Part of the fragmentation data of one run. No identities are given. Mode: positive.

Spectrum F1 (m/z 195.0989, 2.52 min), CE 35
59.0608 = 100

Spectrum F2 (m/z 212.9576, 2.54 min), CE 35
212.9583 = 100
162.8926 = 49
193.9819 = 47
199.2471 = 47

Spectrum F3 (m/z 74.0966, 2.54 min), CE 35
74.0969 = 100
58.3275 = 4
64.0008 = 4
51.3214 = 4
64.6610 = 4

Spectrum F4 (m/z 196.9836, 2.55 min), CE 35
59.0608 = 100
149.9990 = 20
60.0641 = 20
97.1248 = 17
85.9792 = 14
60.0909 = 13
74.1064 = 13

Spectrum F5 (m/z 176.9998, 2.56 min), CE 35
136.0625 = 100
166.8575 = 80
54.0230 = 64
147.9906 = 61
103.0008 = 57

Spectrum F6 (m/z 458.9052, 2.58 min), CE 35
175.0022 = 100
112.8962 = 37
114.8936 = 14
168.9601 = 10
274.8015 = 9
101.0654 = 8

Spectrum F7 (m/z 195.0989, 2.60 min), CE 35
59.0608 = 100

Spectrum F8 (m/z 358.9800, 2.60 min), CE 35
114.8935 = 100
116.0534 = 74
358.9815 = 39
88.0219 = 35
229.9742 = 11
59.9905 = 9
231.7984 = 7
274.0730 = 7
197.9723 = 6
92.8925 = 6
72.0811 = 6
294.3318 = 6
112.8960 = 6
100.8673 = 5

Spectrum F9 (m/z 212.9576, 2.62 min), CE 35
212.9580 = 100
173.5499 = 72
87.7228 = 41
97.5864 = 40
117.3275 = 39
67.0916 = 38
63.1816 = 36
117.5865 = 35
102.1582 = 34
108.8377 = 34
90.4929 = 33
81.2169 = 31
92.8161 = 31
53.2921 = 29

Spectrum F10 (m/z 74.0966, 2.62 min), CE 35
74.0969 = 100
68.4162 = 4
61.0596 = 4
53.0789 = 4
65.8447 = 4
64.1915 = 4

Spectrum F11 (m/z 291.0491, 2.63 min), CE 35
175.0023 = 100
112.8962 = 40
291.0501 = 18
57.0338 = 12
128.1429 = 7
84.0936 = 7
175.0302 = 7
76.9295 = 6
162.1836 = 6
133.0544 = 6

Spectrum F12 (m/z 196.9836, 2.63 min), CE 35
59.0607 = 100
60.0640 = 24
118.1125 = 19
135.8292 = 19
53.9942 = 18
80.8808 = 18
116.0493 = 18
121.8812 = 17
54.9469 = 17
56.9806 = 15
99.0354 = 15

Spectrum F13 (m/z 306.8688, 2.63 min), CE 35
112.8962 = 100
219.1751 = 5
202.2081 = 5
149.0238 = 5
57.0702 = 4
68.9605 = 4

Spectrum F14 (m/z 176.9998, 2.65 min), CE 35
78.6164 = 100
51.4334 = 88
65.3247 = 82
63.9800 = 79
96.0139 = 78
67.6299 = 76

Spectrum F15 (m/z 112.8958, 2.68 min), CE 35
112.8960 = 100
92.0596 = 36
100.0797 = 34
78.9878 = 32

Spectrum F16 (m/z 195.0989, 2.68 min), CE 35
59.0608 = 100

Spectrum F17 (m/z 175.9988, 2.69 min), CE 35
81.2610 = 100
139.0114 = 99
75.9663 = 97
60.4747 = 96
117.4571 = 91
83.4856 = 91
54.7067 = 85

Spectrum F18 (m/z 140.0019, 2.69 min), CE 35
75.2225 = 100
116.4127 = 98
90.8696 = 96
112.2815 = 95
72.9160 = 91
103.7048 = 90
132.6757 = 88
111.3641 = 87
55.7432 = 78
64.9879 = 74

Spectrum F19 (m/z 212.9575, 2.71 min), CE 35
212.9581 = 100
51.9233 = 43
92.0032 = 41
60.0725 = 35
143.8429 = 35
149.0067 = 34
55.8938 = 34

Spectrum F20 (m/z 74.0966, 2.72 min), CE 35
74.0968 = 100
62.4250 = 5
68.4662 = 4
67.8585 = 4
50.7187 = 4
70.3293 = 4
50.3149 = 4

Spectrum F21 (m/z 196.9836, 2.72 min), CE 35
59.0606 = 100
60.0641 = 45
149.9788 = 32
86.0149 = 32
118.9640 = 31
84.9838 = 28
150.0022 = 27
74.0934 = 26

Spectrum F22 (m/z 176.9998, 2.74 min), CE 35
173.5336 = 100
173.5486 = 83
53.8052 = 82
134.0104 = 80
123.9535 = 74
110.2506 = 70
116.0041 = 69
52.2288 = 66
128.2781 = 66
80.2325 = 65
144.4819 = 62
92.6104 = 61
151.5134 = 59

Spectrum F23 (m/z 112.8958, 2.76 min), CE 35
112.8962 = 100
68.0045 = 30
58.0265 = 26

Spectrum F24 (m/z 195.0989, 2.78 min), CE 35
59.0608 = 100

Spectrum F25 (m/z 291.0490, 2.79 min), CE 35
175.0023 = 100
291.0504 = 15
57.0338 = 9
59.0494 = 5
273.2574 = 4

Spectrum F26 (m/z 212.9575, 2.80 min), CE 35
173.5351 = 100
76.2636 = 37
51.6118 = 33
174.0216 = 33
66.0154 = 32
77.5559 = 32
70.7196 = 32
142.4907 = 31
74.4121 = 30
71.3031 = 30
106.7860 = 30
58.4216 = 26

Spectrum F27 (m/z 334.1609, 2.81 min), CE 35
59.0608 = 100
112.8962 = 19

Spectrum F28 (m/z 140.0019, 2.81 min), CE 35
73.2505 = 100
88.2177 = 91
109.1400 = 90
56.1471 = 87
71.4275 = 84
70.7810 = 79

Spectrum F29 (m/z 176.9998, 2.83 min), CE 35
54.4264 = 100
84.3315 = 98
135.8116 = 89
140.4563 = 89
54.4804 = 88
94.5429 = 88
106.7041 = 88
71.4123 = 87
114.7146 = 85
129.3170 = 84
80.8044 = 78
113.4180 = 76
53.7048 = 75

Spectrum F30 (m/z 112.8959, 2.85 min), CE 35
112.8960 = 100
93.0006 = 31
55.0684 = 28
50.9805 = 28

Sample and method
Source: Vibrio cholerae
Mass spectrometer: Thermo Fusion Orbitrap
Sample: material: bacterial cells; strain: N16961 background; method: hilic pos; factor: mutanat; sample source: Bacterial origin
Title: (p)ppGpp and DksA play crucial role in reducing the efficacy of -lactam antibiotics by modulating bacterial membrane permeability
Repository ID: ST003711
